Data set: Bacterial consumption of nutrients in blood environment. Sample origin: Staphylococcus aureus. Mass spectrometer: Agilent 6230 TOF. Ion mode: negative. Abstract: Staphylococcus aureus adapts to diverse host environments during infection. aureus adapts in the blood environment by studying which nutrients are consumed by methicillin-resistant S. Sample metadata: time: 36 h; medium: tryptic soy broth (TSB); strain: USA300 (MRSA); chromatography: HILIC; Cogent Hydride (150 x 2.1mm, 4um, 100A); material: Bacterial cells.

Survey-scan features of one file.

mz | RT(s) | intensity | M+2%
338.988 | 105 | 6.6e4 | -
266.968 | 105 | 6.4e4 | -
335.039 | 105 | 6.0e4 | -
243.061 | 106 | 1.2e6 | 2
168.989 | 106 | 5.0e5 | -
369.070 | 106 | 4.7e5 | -
349.053 | 106 | 2.4e5 | -
165.039 | 106 | 2.0e5 | -
588.198 | 106 | 1.1e5 | -
267.073 | 106 | 8.8e4 | 36
498.149 | 106 | 8.3e4 | -
291.097 | 106 | 6.7e4 | -
386.119 | 106 | 6.5e4 | -
335.117 | 106 | 6.3e4 | -
572.220 | 106 | 5.9e4 | -
958.972 | 107 | 7.1e4 | -
80.974 | 108 | 6.4e6 | 35
170.832 | 108 | 8.0e5 | -
168.835 | 108 | 5.3e5 | -
197.806 | 108 | 1.6e5 | -
169.833 | 108 | 1.3e5 | -
195.809 | 108 | 1.3e5 | -
171.830 | 108 | 1.2e5 | -
167.835 | 108 | 9.0e4 | -
199.803 | 108 | 8.8e4 | -
173.831 | 108 | 7.1e4 | -
602.211 | 108 | 6.1e4 | -
134.865 | 109 | 2.1e6 | -
235.048 | 109 | 2.0e6 | 35
132.867 | 109 | 1.8e6 | -
136.862 | 109 | 7.8e5 | -
379.135 | 109 | 7.2e5 | -
399.151 | 109 | 6.5e5 | -
334.116 | 109 | 3.2e5 | -
253.058 | 109 | 2.7e5 | -
217.081 | 109 | 2.3e5 | -
92.927 | 109 | 1.4e5 | -
528.232 | 109 | 1.2e5 | -
336.113 | 109 | 1.2e5 | -
417.161 | 109 | 1.2e5 | -
138.859 | 109 | 1.0e5 | -
255.056 | 109 | 9.7e4 | -
94.924 | 109 | 9.4e4 | -
397.144 | 109 | 8.5e4 | -
179.055 | 110 | 2.0e6 | 2
199.071 | 110 | 1.1e6 | -
364.128 | 110 | 1.1e6 | 40
955.972 | 110 | 9.5e5 | 36
215.032 | 110 | 3.8e5 | 36
359.118 | 110 | 3.3e5 | -
328.151 | 110 | 1.2e5 | -
173.055 | 110 | 1.1e5 | -
265.059 | 110 | 1.1e5 | -
320.100 | 110 | 7.6e4 | -
281.089 | 110 | 6.3e4 | -
166.974 | 111 | 5.3e5 | -
440.134 | 111 | 8.3e4 | -
402.994 | 112 | 6.1e5 | -
225.006 | 112 | 3.6e5 | -
319.042 | 112 | 2.8e5 | -
305.025 | 112 | 2.8e5 | -
347.038 | 112 | 2.6e5 | -
297.048 | 112 | 2.4e5 | -
291.038 | 112 | 1.9e5 | -
634.175 | 112 | 1.5e5 | -
505.097 | 112 | 1.5e5 | -
813.255 | 112 | 1.1e5 | -
387.062 | 112 | 9.2e4 | -
110.975 | 112 | 8.9e4 | -
208.951 | 112 | 8.7e4 | -
535.108 | 112 | 7.7e4 | -
500.971 | 112 | 6.4e4 | -
900.287 | 112 | 6.0e4 | -
138.979 | 112 | 5.7e4 | -
236.956 | 113 | 2.0e5 | -
395.026 | 113 | 1.1e5 | -
377.014 | 113 | 5.9e4 | -
277.032 | 114 | 6.2e5 | 5
264.950 | 114 | 3.0e5 | -
426.124 | 114 | 2.6e5 | -
872.307 | 114 | 2.2e5 | 13
774.330 | 114 | 1.2e5 | 13
524.103 | 114 | 1.0e5 | -
397.066 | 114 | 1.0e5 | -
375.010 | 114 | 6.0e4 | -
144.922 | 115 | 3.1e5 | 4
307.006 | 115 | 2.0e5 | -
266.966 | 115 | 8.4e4 | -
135.970 | 116 | 1.8e5 | 5
327.059 | 117 | 4.7e5 | -
425.036 | 117 | 2.6e5 | -
229.081 | 117 | 1.2e5 | -
453.197 | 118 | 2.5e5 | 6
195.049 | 118 | 1.4e5 | -
412.105 | 118 | 7.7e4 | -
343.029 | 118 | 5.8e4 | -
112.936 | 120 | 3.2e5 | -
549.087 | 120 | 1.2e5 | -
907.404 | 120 | 9.6e4 | 17
456.101 | 120 | 7.0e4 | -
1005.381 | 120 | 6.1e4 | 19
647.064 | 120 | 5.5e4 | -
551.176 | 121 | 1.7e6 | 6
293.022 | 121 | 2.9e5 | -
700.171 | 121 | 1.1e5 | 9
671.135 | 121 | 6.5e4 | -
649.152 | 122 | 2.3e5 | 8
769.110 | 122 | 1.2e5 | 8
313.044 | 123 | 5.0e5 | 3
196.893 | 123 | 6.6e4 | -
411.020 | 124 | 5.8e5 | -
282.961 | 124 | 9.2e4 | -
867.087 | 125 | 6.7e4 | 11
442.085 | 125 | 5.6e4 | -
362.929 | 125 | 5.5e4 | -
488.876 | 135 | 1.1e5 | -
452.105 | 135 | 9.9e4 | -
690.214 | 137 | 1.1e5 | 8
292.922 | 138 | 8.0e6 | -
390.899 | 138 | 8.5e5 | -
294.926 | 138 | 2.2e5 | -
592.237 | 138 | 1.3e5 | 7
493.169 | 142 | 1.6e5 | 5
591.146 | 142 | 1.4e5 | 6
293.928 | 144 | 5.5e4 | -
610.799 | 146 | 9.8e4 | -
733.146 | 146 | 9.0e4 | 9
194.945 | 147 | 4.2e6 | -
753.234 | 147 | 1.1e5 | 10
635.169 | 147 | 7.5e4 | -
512.823 | 150 | 1.2e5 | -
196.948 | 150 | 8.3e4 | -
412.881 | 153 | 3.2e5 | -
510.858 | 153 | 2.3e5 | -
78.959 | 153 | 2.1e5 | -
176.934 | 155 | 1.0e5 | -
96.969 | 156 | 1.4e6 | -
142.974 | 156 | 6.4e5 | -
728.793 | 156 | 7.7e4 | -
438.031 | 158 | 7.3e4 | -
630.817 | 162 | 9.0e4 | -
233.946 | 162 | 8.7e4 | -
340.054 | 163 | 5.5e4 | -
452.046 | 165 | 2.5e5 | -
210.912 | 165 | 2.1e5 | -
669.982 | 165 | 6.3e4 | 6
210.958 | 167 | 1.2e5 | -
196.893 | 167 | 1.0e5 | -
354.069 | 168 | 2.7e5 | -
693.249 | 168 | 1.7e5 | 9
483.112 | 168 | 1.0e5 | -
1065.925 | 170 | 5.5e4 | -
144.922 | 177 | 5.0e5 | -
112.936 | 177 | 4.2e5 | -
80.974 | 180 | 2.8e6 | -
667.233 | 180 | 9.1e4 | 10
238.986 | 180 | 7.2e4 | -
569.256 | 182 | 6.4e4 | -
82.972 | 183 | 9.3e5 | -
135.970 | 186 | 4.1e5 | -
442.016 | 186 | 1.4e5 | -
344.039 | 187 | 9.9e4 | -
425.107 | 189 | 6.2e4 | -
699.187 | 191 | 6.6e4 | -
237.984 | 192 | 6.8e5 | -
982.990 | 193 | 8.4e4 | -
191.018 | 195 | 5.2e5 | -
239.981 | 195 | 6.9e4 | -
209.029 | 197 | 7.1e4 | -
371.038 | 199 | 7.0e4 | -
363.106 | 200 | 1.6e5 | -
293.064 | 200 | 1.5e5 | 36
215.032 | 200 | 1.1e5 | -
365.100 | 203 | 7.0e4 | -
264.074 | 205 | 7.1e4 | -
601.211 | 207 | 8.8e4 | -
349.091 | 210 | 1.2e5 | 50
486.184 | 210 | 7.3e4 | -
312.059 | 211 | 6.6e4 | -
250.058 | 213 | 2.9e5 | 33
277.078 | 214 | 8.9e4 | -
261.055 | 216 | 1.7e5 | -
134.893 | 218 | 4.0e5 | -
393.118 | 218 | 7.0e4 | -
369.139 | 219 | 5.5e4 | -
290.076 | 220 | 5.4e4 | -
263.055 | 221 | 1.4e5 | 34
365.089 | 221 | 6.0e4 | -
379.099 | 225 | 4.6e5 | -
381.100 | 225 | 1.7e5 | -
309.089 | 225 | 7.3e4 | -
415.217 | 225 | 5.4e4 | -
612.263 | 228 | 8.5e4 | -
380.105 | 228 | 8.3e4 | -
523.251 | 230 | 2.1e6 | -
136.890 | 231 | 1.4e5 | -
571.496 | 233 | 5.9e4 | -
525.248 | 236 | 6.9e5 | 31
586.290 | 236 | 1.3e5 | 15
552.267 | 236 | 6.5e4 | -
404.109 | 236 | 5.8e4 | -
377.085 | 239 | 4.2e5 | -
463.226 | 239 | 1.5e5 | -
539.138 | 239 | 1.1e5 | 39
461.219 | 242 | 3.8e5 | -
425.244 | 242 | 1.7e5 | -
488.237 | 242 | 5.7e4 | -
225.061 | 243 | 5.8e4 | -
215.032 | 244 | 1.2e6 | -
217.029 | 244 | 4.2e5 | -
242.049 | 244 | 1.6e5 | -
216.038 | 244 | 1.1e5 | -
293.051 | 245 | 8.5e4 | -
200.036 | 245 | 8.2e4 | -
277.070 | 247 | 6.5e5 | 36
137.034 | 247 | 2.3e5 | -
304.089 | 247 | 1.6e5 | -
173.011 | 247 | 1.2e5 | -
206.055 | 247 | 6.5e4 | -
251.028 | 249 | 1.4e5 | -
339.096 | 250 | 5.1e5 | 35
329.092 | 250 | 1.1e5 | -
61.988 | 253 | 5.0e5 | -
863.433 | 253 | 6.3e4 | 22
323.102 | 256 | 3.0e5 | -
553.234 | 256 | 2.6e5 | 8
453.194 | 256 | 1.6e5 | 45
389.122 | 256 | 1.5e5 | -
435.235 | 256 | 1.0e5 | -
237.087 | 256 | 9.9e4 | -
353.144 | 256 | 6.0e4 | -
112.039 | 256 | 5.8e4 | -
489.265 | 256 | 5.4e4 | -
480.152 | 258 | 1.2e5 | 38
475.264 | 258 | 7.7e4 | -
457.262 | 259 | 8.5e4 | -
479.258 | 259 | 6.3e4 | -
364.163 | 262 | 2.0e5 | 44
358.196 | 262 | 1.4e5 | -
325.114 | 262 | 1.4e5 | -
289.138 | 263 | 7.6e4 | -
487.302 | 264 | 8.5e4 | -
442.222 | 264 | 7.3e4 | -
92.006 | 268 | 1.3e5 | -
391.101 | 270 | 2.5e6 | 36
469.116 | 271 | 4.2e5 | 5
418.119 | 271 | 4.0e5 | 15
401.129 | 271 | 1.9e5 | -
402.121 | 276 | 1.1e5 | -
888.269 | 277 | 8.3e4 | 18
295.105 | 277 | 6.1e4 | -
499.183 | 278 | 7.3e4 | -
132.925 | 278 | 6.5e4 | -
236.023 | 279 | 1.0e5 | -
91.003 | 280 | 4.7e6 | -
632.296 | 281 | 8.6e4 | -
362.100 | 283 | 6.9e5 | 36
440.119 | 283 | 7.7e4 | -
239.058 | 286 | 3.5e5 | -
401.115 | 286 | 1.4e5 | -
241.055 | 286 | 1.1e5 | -
378.095 | 286 | 9.9e4 | -
203.081 | 286 | 8.9e4 | -
491.253 | 286 | 8.5e4 | -
271.069 | 286 | 7.8e4 | -
390.182 | 286 | 6.0e4 | -
387.184 | 286 | 5.7e4 | -
326.123 | 287 | 3.0e5 | -
293.115 | 287 | 1.3e5 | -
346.157 | 287 | 6.3e4 | -
245.112 | 288 | 2.0e5 | -
485.260 | 288 | 2.0e5 | -
286.140 | 288 | 1.5e5 | -
180.065 | 288 | 1.2e5 | -
300.154 | 288 | 6.7e4 | -
455.243 | 288 | 5.6e4 | -
425.270 | 289 | 6.3e5 | -
473.209 | 289 | 4.3e5 | -
448.229 | 289 | 3.9e5 | 7
259.128 | 289 | 3.6e5 | -
445.222 | 289 | 3.3e5 | 36
461.240 | 289 | 3.1e5 | -
164.070 | 289 | 2.4e5 | -
409.244 | 289 | 2.2e5 | -
200.045 | 289 | 2.2e5 | -
705.373 | 289 | 2.0e5 | 43
263.996 | 289 | 1.0e5 | -
582.270 | 289 | 8.6e4 | -
768.463 | 289 | 8.4e4 | -
732.392 | 289 | 7.8e4 | -
681.178 | 289 | 7.5e4 | -
210.076 | 289 | 7.3e4 | -
465.237 | 289 | 6.5e4 | -
451.228 | 289 | 6.3e4 | -
488.266 | 289 | 6.3e4 | -
783.392 | 289 | 6.0e4 | -
421.217 | 289 | 6.0e4 | -
255.053 | 289 | 5.5e4 | -
539.263 | 290 | 1.7e5 | 33
268.094 | 290 | 7.9e4 | -
302.116 | 290 | 5.5e4 | -
216.081 | 291 | 6.5e4 | -
292.138 | 292 | 2.7e5 | -
216.042 | 292 | 1.4e5 | -
588.109 | 292 | 7.1e4 | -
443.248 | 292 | 6.2e4 | -
355.135 | 292 | 6.1e4 | -
503.282 | 292 | 6.0e4 | -
545.282 | 293 | 2.8e5 | 15
429.234 | 293 | 2.4e5 | -
471.278 | 293 | 1.9e5 | -
383.122 | 293 | 1.3e5 | -
601.249 | 293 | 8.1e4 | -
247.092 | 293 | 7.8e4 | -
423.109 | 294 | 1.5e5 | -
749.350 | 294 | 1.5e5 | 14
344.180 | 294 | 1.2e5 | -
424.118 | 294 | 6.6e4 | -
379.168 | 294 | 6.4e4 | -
603.263 | 294 | 5.8e4 | -
622.305 | 294 | 5.6e4 | -
507.249 | 294 | 5.5e4 | 61
132.029 | 295 | 1.4e6 | 1
525.247 | 295 | 9.2e5 | 37
425.258 | 295 | 2.4e5 | -
134.866 | 295 | 2.3e5 | -
132.866 | 295 | 2.1e5 | -
634.327 | 295 | 1.8e5 | 10
136.863 | 295 | 8.4e4 | -
552.268 | 295 | 6.6e4 | -
669.398 | 296 | 1.5e6 | 11
461.233 | 296 | 1.3e5 | -
270.072 | 296 | 6.4e4 | -
471.264 | 297 | 6.1e4 | -
375.145 | 297 | 5.7e4 | -
389.167 | 297 | 5.6e4 | -
173.011 | 298 | 1.2e6 | 33
137.034 | 298 | 1.0e6 | -
251.027 | 298 | 7.9e5 | -
183.040 | 298 | 5.0e5 | -
200.030 | 298 | 3.5e5 | -
388.172 | 298 | 2.2e5 | -
230.011 | 298 | 5.4e4 | -
466.088 | 299 | 6.1e5 | -
328.044 | 299 | 3.1e5 | -
553.230 | 300 | 4.8e5 | 8
621.195 | 300 | 7.3e4 | -
328.116 | 301 | 6.6e5 | 34
633.324 | 301 | 4.8e5 | -
229.118 | 301 | 8.7e4 | -
284.088 | 301 | 7.7e4 | -
346.073 | 301 | 7.0e4 | -
592.124 | 301 | 6.5e4 | -
407.195 | 301 | 5.8e4 | -
311.046 | 301 | 5.5e4 | -
263.069 | 302 | 5.7e5 | -
299.046 | 302 | 2.2e5 | 37
453.196 | 302 | 1.1e5 | -
406.138 | 302 | 9.9e4 | -
620.306 | 302 | 9.7e4 | -
426.246 | 302 | 9.3e4 | -
286.087 | 302 | 8.6e4 | -
462.220 | 302 | 7.5e4 | -
146.045 | 303 | 1.1e6 | 12
517.214 | 303 | 3.2e5 | -
459.229 | 303 | 2.8e5 | -
374.156 | 303 | 2.0e5 | -
576.238 | 303 | 1.6e5 | -
409.092 | 303 | 1.4e5 | -
415.217 | 303 | 8.7e4 | -
495.209 | 303 | 7.0e4 | -
439.199 | 303 | 6.4e4 | -
344.177 | 303 | 5.7e4 | -
887.467 | 303 | 5.6e4 | 27
360.143 | 304 | 2.4e5 | -
545.280 | 304 | 1.4e5 | -
170.022 | 304 | 1.4e5 | -
391.204 | 304 | 8.8e4 | -
393.187 | 304 | 7.2e4 | -
316.150 | 304 | 5.9e4 | -
423.198 | 304 | 5.7e4 | -
530.280 | 304 | 5.6e4 | -
602.282 | 305 | 2.8e5 | -
332.145 | 305 | 2.0e5 | -
756.394 | 305 | 1.9e5 | 16
419.205 | 305 | 1.2e5 | -
346.157 | 305 | 1.1e5 | -
618.264 | 305 | 1.1e5 | -
556.312 | 305 | 1.1e5 | -
275.087 | 305 | 9.7e4 | -
643.316 | 305 | 9.3e4 | 30
523.216 | 305 | 9.0e4 | -
657.329 | 305 | 8.8e4 | -
302.135 | 305 | 6.2e4 | -
409.185 | 305 | 5.9e4 | -
448.226 | 305 | 5.5e4 | -
342.165 | 306 | 6.5e4 | -
560.275 | 307 | 7.4e5 | 10
383.229 | 308 | 4.7e5 | -
528.282 | 308 | 2.1e5 | -
